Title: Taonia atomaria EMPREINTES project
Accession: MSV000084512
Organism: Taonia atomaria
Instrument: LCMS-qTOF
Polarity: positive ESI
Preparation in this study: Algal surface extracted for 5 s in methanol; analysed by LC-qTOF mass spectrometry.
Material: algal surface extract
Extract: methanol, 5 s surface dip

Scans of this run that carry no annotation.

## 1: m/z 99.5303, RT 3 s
45.0389 29
55.0585 100
57.0741 24
60.0483 549
78.9993 43
80.9751 52
82.0149 33
94.0448 25
97.0085 999

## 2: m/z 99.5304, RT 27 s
55.0580 104
60.0483 884
62.9329 49
69.0361 48
71.0330 45
78.9986 138
80.9947 106
83.0880 158
97.0086 999

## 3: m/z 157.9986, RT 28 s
56.9692 999
58.0696 367
84.9608 920
97.0085 318
97.9687 103
102.9703 160
106.9920 159
116.9657 116
120.9798 157
125.0015 360
126.9679 120
130.9804 159
134.0114 124
138.9899 887

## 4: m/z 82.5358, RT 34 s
71.0322 404
72.0307 118
80.0365 999
81.0347 188

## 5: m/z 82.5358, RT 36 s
59.0015 76
60.9990 34
69.0298 43
71.0319 387
77.0100 105
80.0364 999
81.0351 215

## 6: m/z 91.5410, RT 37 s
59.0020 56
62.0276 47
71.0318 519
72.0309 42
77.0102 42
80.0363 999
81.0353 94
82.0156 72
89.0409 114

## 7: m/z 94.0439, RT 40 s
59.0021 330
60.0023 34
71.0318 398
72.0308 62
77.0106 372
78.0115 36
80.0364 999
81.0350 186
82.0148 49
83.0398 42
87.0430 25
89.0409 473
92.0445 68

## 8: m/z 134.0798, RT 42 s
58.0695 999
62.0638 72
71.0319 161
72.0833 80
73.0310 50
80.0364 367
81.0352 39
83.0394 49
89.0410 72
92.0443 38
116.0702 43
117.0778 42
132.1009 40
134.0801 131

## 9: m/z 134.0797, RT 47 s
58.0695 999
59.0730 31
62.0637 61
71.0319 52
72.0834 66
73.0308 42
74.0623 23
80.0364 130
89.0408 43
116.0702 45
132.1008 33
134.0801 117

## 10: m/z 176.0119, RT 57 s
78.9989 199
97.0084 999
106.9920 901
110.0087 51
116.9758 430
120.0234 45
123.0134 52
125.0018 660
128.0184 56
130.0070 66
143.0121 54
146.0287 92
148.0172 114
152.9959 69

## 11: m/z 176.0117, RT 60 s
78.9990 191
88.9824 37
97.0085 999
106.9921 915
116.9758 410
123.0134 38
125.0019 580
128.0179 44
130.0072 66
134.9856 39
143.0123 50
146.0288 57
148.0174 106
152.9964 50

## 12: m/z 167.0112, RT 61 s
84.9609 180
97.0084 292
99.0036 88
105.0036 81
110.0084 408
111.0231 101
118.0348 539
122.0188 125
123.0133 416
125.0015 86
128.0181 531
138.9906 110
146.0287 999
150.0126 159

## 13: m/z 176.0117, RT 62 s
78.9989 216
88.9825 40
97.0083 999
106.9919 879
116.9758 459
125.0018 586
128.0184 46
130.0070 59
134.9856 38
143.0115 41
146.0282 49
148.0170 109
152.9958 62
176.0116 44

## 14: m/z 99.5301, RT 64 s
45.0392 42
55.0592 95
58.0699 124
60.0486 999
80.9749 125
89.0401 138
97.0079 641

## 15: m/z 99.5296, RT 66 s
56.9697 188
60.0482 690
62.9329 41
71.0517 34
80.0358 106
97.0081 999

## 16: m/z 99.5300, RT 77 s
56.9700 237
59.0536 152
60.0487 638
64.9297 52
71.0520 41
80.9763 72
97.0081 999

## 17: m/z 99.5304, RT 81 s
56.9678 119
59.0537 107
60.0486 508
69.0359 80
80.9736 50
95.0222 38
97.0080 999

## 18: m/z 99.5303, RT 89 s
56.9696 174
59.0537 151
60.0482 699
61.0430 48
68.9998 65
80.0364 141
80.9952 34
97.0080 999

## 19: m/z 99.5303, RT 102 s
55.0588 133
59.0532 443
60.9900 76
78.9987 77
97.0081 999

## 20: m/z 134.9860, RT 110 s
56.9691 999
71.0322 193
74.9777 48
80.0363 867
81.0356 125
89.0410 357
90.0399 70
92.0441 101
94.0457 132
97.0084 92
103.0514 70
116.9653 95
118.0345 81
120.0230 47

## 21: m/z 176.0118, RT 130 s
63.0056 42
72.9890 34
78.9989 260
88.9826 34
97.0084 999
106.9921 795
116.9759 355
125.0020 466
130.0069 47
134.9860 35
148.0172 73
152.9958 43
158.0010 24
176.0117 28

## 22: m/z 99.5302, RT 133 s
56.9689 90
58.0327 49
60.0480 277
62.9310 35
71.0534 32
80.9749 83
88.0246 61
97.0085 999

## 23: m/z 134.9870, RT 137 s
56.9692 999
71.0316 190
74.9775 43
80.0364 699
81.0352 106
89.0412 303
90.0401 60
92.0441 62
94.0462 115
97.0081 46
108.9582 38
110.9974 35
116.9659 83
126.9662 24

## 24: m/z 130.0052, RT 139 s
56.9691 549
82.9975 58
87.0052 644
88.0241 422
95.0120 67
96.0100 999
97.0291 623
99.0133 63
105.0151 175
106.0157 59
110.9961 54
113.9633 530
122.9631 98
126.9679 66

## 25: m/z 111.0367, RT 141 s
56.9691 999
74.9780 59
87.0053 70
88.0248 44
92.9881 64
96.0102 116
97.0292 118

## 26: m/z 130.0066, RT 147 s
56.9691 580
57.0745 87
74.9769 78
78.0013 50
87.0054 435
88.0244 418
90.9485 49
96.0100 999
97.0291 701
105.0148 168
106.0151 48
113.9635 351
122.9613 64
126.9682 79

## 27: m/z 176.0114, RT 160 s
63.0056 50
72.9890 34
78.9990 256
88.9824 31
97.0084 999
106.9920 777
116.9757 360
125.0019 467
130.0070 56
134.9857 32
143.0119 26
148.0173 77
152.9958 47
176.0115 31

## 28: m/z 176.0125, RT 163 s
63.0056 47
72.9888 33
78.9988 250
88.9825 36
97.0084 999
106.9919 762
116.9757 344
125.0019 458
130.0068 46
134.9857 35
148.0172 77
152.9958 42
158.0014 28
176.0118 26

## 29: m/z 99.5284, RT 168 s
56.9691 135
60.0480 233
80.9762 110
97.0082 999

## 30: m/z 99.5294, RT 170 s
57.0746 63
60.0482 183
62.9337 26
74.0633 29
78.9985 51
88.0246 40
97.0084 999

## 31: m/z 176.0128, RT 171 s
63.0058 50
72.9889 32
78.9988 249
88.9825 31
97.0083 999
106.9919 772
116.9757 356
125.0019 460
130.0069 50
134.9855 33
148.0172 71
152.9962 37
158.0009 27
176.0116 26

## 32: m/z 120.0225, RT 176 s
56.9696 83
60.9904 25
78.9988 47
88.0241 67
97.0083 999
97.0290 125
102.0136 111
115.0183 39
118.0850 26
120.0229 345

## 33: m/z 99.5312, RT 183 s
55.0587 34
56.9697 73
60.0487 177
80.9751 70
97.0086 999

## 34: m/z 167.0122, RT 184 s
80.9469 371
84.9612 819
88.0149 366
99.0038 393
104.0091 298
111.9946 342
116.9658 725
122.0184 770
132.0028 463
138.9901 712
139.9809 374
144.9599 318
146.0287 510
150.0126 999

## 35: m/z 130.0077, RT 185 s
56.9691 647
57.0744 95
72.9400 62
78.0007 97
79.0195 99
87.0051 499
88.0246 550
96.0098 999
97.0288 731
105.0145 266
108.9572 90
110.0198 60
113.9632 436
126.9678 101

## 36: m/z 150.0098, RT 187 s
56.9692 122
78.9989 168
80.9944 96
87.0053 109
88.0149 115
96.0099 140
97.0084 999
99.0040 260
104.0089 124
113.9631 78
120.0225 103
122.0185 445
125.0018 83
150.0124 170

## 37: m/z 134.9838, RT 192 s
56.9690 999
71.0316 145
74.9778 102
80.0361 561
81.0349 82
83.0388 58
89.0407 303
90.0393 50
92.0441 69
94.0456 57
95.0450 30
97.0087 58
116.9655 101
118.0337 45

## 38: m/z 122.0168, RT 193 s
56.9692 279
62.9323 23
78.9992 46
84.9612 50
88.0245 363
97.0084 999
102.0128 58
104.0088 56
115.0182 23
120.0233 201
122.0190 95

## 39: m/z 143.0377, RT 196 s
56.9691 599
60.9902 22
61.0112 21
70.0155 75
74.9776 21
79.0199 277
84.9607 20
88.0245 999
97.0294 419
99.0043 43
100.0336 25
102.0132 45
120.0229 77
122.0191 20

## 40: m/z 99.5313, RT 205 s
55.0592 24
56.9689 188
59.0528 97
60.0484 261
78.9981 82
97.0084 999

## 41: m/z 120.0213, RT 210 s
56.9690 74
78.9990 45
88.0247 106
97.0083 999
97.0293 103
102.0132 85
115.0171 21
120.0232 309

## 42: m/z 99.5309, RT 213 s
55.0591 67
60.0481 145
64.9317 32
70.0685 43
80.9755 83
88.0254 90
97.0085 999

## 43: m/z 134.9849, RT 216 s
56.9691 999
71.0321 155
72.0302 48
74.9774 56
80.0361 633
81.0355 92
83.0390 81
89.0408 312
90.0402 92
92.0440 68
94.0462 148
97.0081 54
110.9960 40
116.9655 87

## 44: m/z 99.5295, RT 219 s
56.9688 75
59.0532 162
60.0489 229
71.0650 25
78.9990 77
80.9408 31
82.0680 26
97.0083 999

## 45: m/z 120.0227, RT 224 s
56.9690 80
78.9988 68
88.0248 107
97.0083 999
102.0133 110
115.0184 33
120.0231 287

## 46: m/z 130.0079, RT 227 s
56.9692 587
57.0738 74
72.9395 62
74.9773 86
78.0008 79
79.0193 91
87.0053 421
88.0241 343
95.0128 48
96.0098 999
97.0289 577
105.0142 220
113.9629 317
126.9662 66

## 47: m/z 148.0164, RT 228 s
78.9988 171
80.9940 45
88.0150 57
88.9824 132
93.0211 65
97.0083 999
99.0039 145
104.0091 62
120.0232 170
122.0187 263
123.0139 52
125.0018 90
130.0072 52
148.0168 106

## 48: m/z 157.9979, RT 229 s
56.9691 999
58.0694 293
84.9609 780
97.0084 344
97.9912 162
102.9701 106
113.0354 90
120.9800 190
123.1163 89
125.0018 287
130.9809 201
131.9733 119
134.0111 127
138.9900 806

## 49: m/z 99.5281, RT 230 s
55.0575 52
56.9691 259
60.0488 200
62.9326 51
69.0372 25
78.9987 34
80.9751 100
82.9918 53
97.0080 999

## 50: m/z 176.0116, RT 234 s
63.0056 51
72.9889 38
78.9988 264
97.0083 999
106.9919 785
116.9758 352
125.0019 488
130.0066 45
134.9856 33
143.0114 26
148.0166 76
152.9954 39
158.0011 28
176.0112 37

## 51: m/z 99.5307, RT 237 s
56.9691 153
59.0530 134
60.0485 342
70.0675 28
78.9987 65
80.9950 31
97.0081 999

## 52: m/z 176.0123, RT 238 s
63.0056 47
72.9889 32
78.9988 247
88.9826 29
97.0083 999
106.9919 752
116.9757 343
125.0019 458
130.0068 48
134.9857 34
148.0175 78
152.9964 41
158.0013 29
176.0118 27

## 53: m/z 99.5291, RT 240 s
56.9695 225
58.0703 112
59.0532 152
60.0484 267
78.9991 31
80.9760 50
97.0081 999

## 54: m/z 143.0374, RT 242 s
56.9692 603
61.0111 29
70.0154 93
79.0199 297
88.0246 999
97.0294 437
99.0038 31
102.0134 42
120.0229 76

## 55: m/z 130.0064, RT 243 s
56.9691 511
72.9396 71
78.0006 120
79.0197 67
87.0056 511
88.0247 395
90.9482 55
96.0102 999
97.0291 512
105.0145 219
111.9678 60
113.9634 433
122.9631 76
126.9682 65

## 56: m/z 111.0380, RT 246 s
56.9691 999
74.9776 101
87.0045 111
92.9870 47
96.0095 196
97.0292 71
105.0148 47

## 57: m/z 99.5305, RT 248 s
56.9687 184
59.0532 307
60.0482 447
69.0379 49
80.9757 36
97.0079 999

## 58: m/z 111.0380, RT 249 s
56.9692 999
65.0425 27
69.0484 20
74.9769 80
87.0048 80
92.9865 66
96.0098 106
97.0079 40
105.0152 47
108.9593 37

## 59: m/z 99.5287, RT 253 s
53.0185 30
56.9692 251
60.0484 583
74.0635 36
80.9740 78
88.0239 42
97.0082 999

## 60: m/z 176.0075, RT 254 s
63.0057 51
72.9887 33
78.9989 252
88.9823 38
97.0082 999
106.9918 791
116.9757 400
125.0018 486
130.0069 48
134.9856 31
143.0122 22
148.0171 77
152.9960 39
158.0009 29

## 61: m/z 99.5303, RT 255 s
53.0451 45
56.9691 269
60.0485 999
69.0385 54
77.0398 49
80.9939 98
97.0076 962

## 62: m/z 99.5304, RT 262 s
55.0591 131
56.9689 440
58.0320 96
59.0533 437
60.0485 904
70.0158 61
78.9984 99
80.9751 67
97.0082 999

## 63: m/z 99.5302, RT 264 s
45.0286 45
56.9692 409
59.0537 349
60.0485 613
70.0682 70
73.0685 54
79.0004 65
88.0250 122
97.0081 999

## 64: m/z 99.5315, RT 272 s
56.9692 640
60.0487 907
72.0477 135
78.0158 52
80.9951 85
82.0673 68
97.0086 999

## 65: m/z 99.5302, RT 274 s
55.0594 160
56.9692 489
59.0536 490
60.0487 999
62.9945 37
80.9746 68
86.0243 62
97.0088 901

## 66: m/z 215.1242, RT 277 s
84.9611 486
97.0083 330
106.9920 921
116.9758 458
125.0019 999
130.0069 94
138.9905 351
148.0170 188
150.0127 173
158.0011 698
162.0059 122
166.0278 165
176.0117 802
215.1236 185

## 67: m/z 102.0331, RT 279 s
45.0394 152
56.9691 152
59.0535 475
60.0488 999
62.0398 66
71.0321 73
80.0356 154
88.0251 117
97.0081 136
100.0756 547

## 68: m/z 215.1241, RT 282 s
84.9611 552
97.0088 270
106.9919 892
116.9758 441
125.0019 999
130.0070 99
138.9901 327
148.0172 196
150.0125 129
158.0012 614
162.0062 161
166.0278 171
176.0117 790
215.1236 245

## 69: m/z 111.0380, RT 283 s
56.9692 999
74.9776 95
78.0013 37
80.0370 27
81.0727 23
87.0053 225
90.0213 23
92.9874 32
96.0103 343
97.0290 106
105.0150 145
108.9584 61

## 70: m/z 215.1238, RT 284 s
84.9611 532
97.0085 355
106.9920 969
116.9758 463
125.0020 999
130.0073 97
138.9900 308
148.0172 214
150.0127 128
158.0013 687
162.0059 114
166.0273 186
176.0117 822
215.1235 290

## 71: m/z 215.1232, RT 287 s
84.9611 599
97.0082 266
106.9921 925
116.9759 492
125.0020 999
138.9908 338
143.0122 91
148.0175 226
150.0132 162
158.0012 814
162.0054 93
166.0277 153
176.0121 795
215.1243 281

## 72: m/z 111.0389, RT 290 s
56.9695 999
67.0574 34
70.0678 23
87.0059 214
92.9862 41
94.0123 39
95.0259 24
96.0095 144
97.0292 224
99.0173 47
105.0146 60

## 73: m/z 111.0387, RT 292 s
56.9692 999
65.0412 58
68.9963 46
72.9391 36
74.9771 117
78.0002 29
87.0050 161
88.0256 85
92.9876 36
96.0103 342
105.0153 73
108.9590 30

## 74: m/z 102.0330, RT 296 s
46.0709 62
59.0537 553
60.0485 999
71.0317 78
74.0992 72
80.0360 297
86.1194 60
97.0092 147
100.0760 511

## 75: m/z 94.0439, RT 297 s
53.0437 206
56.9690 999
71.0320 76
77.0418 66
80.0360 211
82.0146 65
89.0412 157

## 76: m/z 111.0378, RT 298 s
54.0402 35
56.9694 999
65.0410 37
69.0725 55
74.9778 79
78.0010 51
87.0059 153
88.0247 75
90.9882 21
92.9864 36
96.0105 284
97.0296 209
105.0152 122
108.9588 79

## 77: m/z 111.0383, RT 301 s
55.0232 46
56.9691 999
68.9966 41
71.0629 61
74.9778 52
81.0364 27
88.0252 107
92.9861 60
95.0117 36
96.0104 423
97.0299 73
100.0142 28
105.0148 147
108.9590 120

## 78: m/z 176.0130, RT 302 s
63.0058 53
72.9889 35
78.9990 269
88.9825 34
97.0084 999
106.9921 778
116.9759 347
125.0020 454
130.0069 47
134.9857 32
148.0170 63
152.9960 41
158.0013 24
176.0118 29

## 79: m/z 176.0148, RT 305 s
63.0058 53
72.9889 33
78.9990 278
88.9824 26
97.0084 999
106.9921 785
116.9758 346
125.0019 445
130.0071 51
134.9858 34
148.0171 69
152.9959 40
158.0012 27
176.0118 25

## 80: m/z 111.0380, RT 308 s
55.0581 48
56.9694 999
67.0576 70
70.0429 68
72.9394 41
80.0350 40
81.0712 24
87.0053 274
96.0100 322
97.0287 130
103.0120 33
105.0152 108
108.9584 64

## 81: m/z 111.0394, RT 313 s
56.9693 999
67.0582 44
70.0422 46
87.0049 299
88.0237 95
96.0097 489
97.0287 186
105.0144 153
108.9578 230

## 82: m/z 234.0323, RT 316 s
84.9612 283
106.9919 391
116.9762 251
125.0018 709
158.0009 613
165.0324 233
167.9760 416
168.9722 489
176.0119 615
184.9668 501
194.9639 545
209.0038 366
212.9627 999
229.0268 268

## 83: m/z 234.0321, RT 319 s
97.0086 242
106.9920 566
125.0019 794
148.0169 290
158.0013 720
167.9750 458
168.9737 523
176.0121 999
179.1057 243
184.9673 540
193.0260 255
194.9644 931
209.0052 432
212.9617 983

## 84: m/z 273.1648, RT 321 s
97.0080 38
105.0336 100
193.0058 60
198.9289 38
208.9536 45
211.0159 155
212.9628 48
216.9396 53
226.9631 93
229.0264 436
234.9500 325
252.9599 228
271.1498 164
273.1657 999

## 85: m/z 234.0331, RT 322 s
106.9917 585
125.0018 903
139.9812 302
152.9944 302
158.0009 408
165.0324 327
167.9757 409
168.9732 516
176.0118 931
184.9671 381
194.9648 853
209.0034 374
212.9618 999
229.0272 417

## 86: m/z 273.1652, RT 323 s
105.0336 62
190.9432 30
193.0054 30
198.9277 31
208.9527 38
211.0167 74
216.9392 44
226.0436 38
226.9638 38
229.0277 319
234.9498 218
252.9616 109
271.1508 98
273.1664 999

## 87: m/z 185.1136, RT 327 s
84.9613 999
97.9695 86
102.9704 104
108.9585 61
113.9637 51
120.9801 154
125.9856 96
131.9739 99
138.9904 839
143.9951 62
154.0740 96
157.0008 109
162.0060 171
174.9830 109

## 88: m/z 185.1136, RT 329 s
84.9612 999
97.9691 103
102.9708 117
113.9631 65
120.9808 174
125.9855 70
131.9732 65
134.0581 53
138.9905 793
143.9963 59
154.0741 103
157.0002 114
162.0063 159
174.9832 101

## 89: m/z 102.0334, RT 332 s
45.0407 100
56.9692 129
59.0536 364
60.0487 999
60.0855 116
61.0322 133
61.0514 43
69.0374 46
71.0318 41
80.0353 64
84.9620 78
89.0417 69
97.0086 213
100.0765 327

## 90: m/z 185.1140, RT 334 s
84.9613 999
97.9696 90
98.9849 59
102.9704 123
120.9807 188
125.9848 85
126.9684 65
131.9737 118
134.0588 51
138.9904 926
143.9958 84
157.0003 132
162.0058 240
174.9838 96

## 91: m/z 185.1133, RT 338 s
84.9612 999
97.9693 100
98.9850 89
102.9709 130
108.9583 57
113.9637 62
120.9803 181
125.9851 82
131.9741 112
138.9906 916
143.9953 66
157.0011 123
162.0062 172
174.9832 77
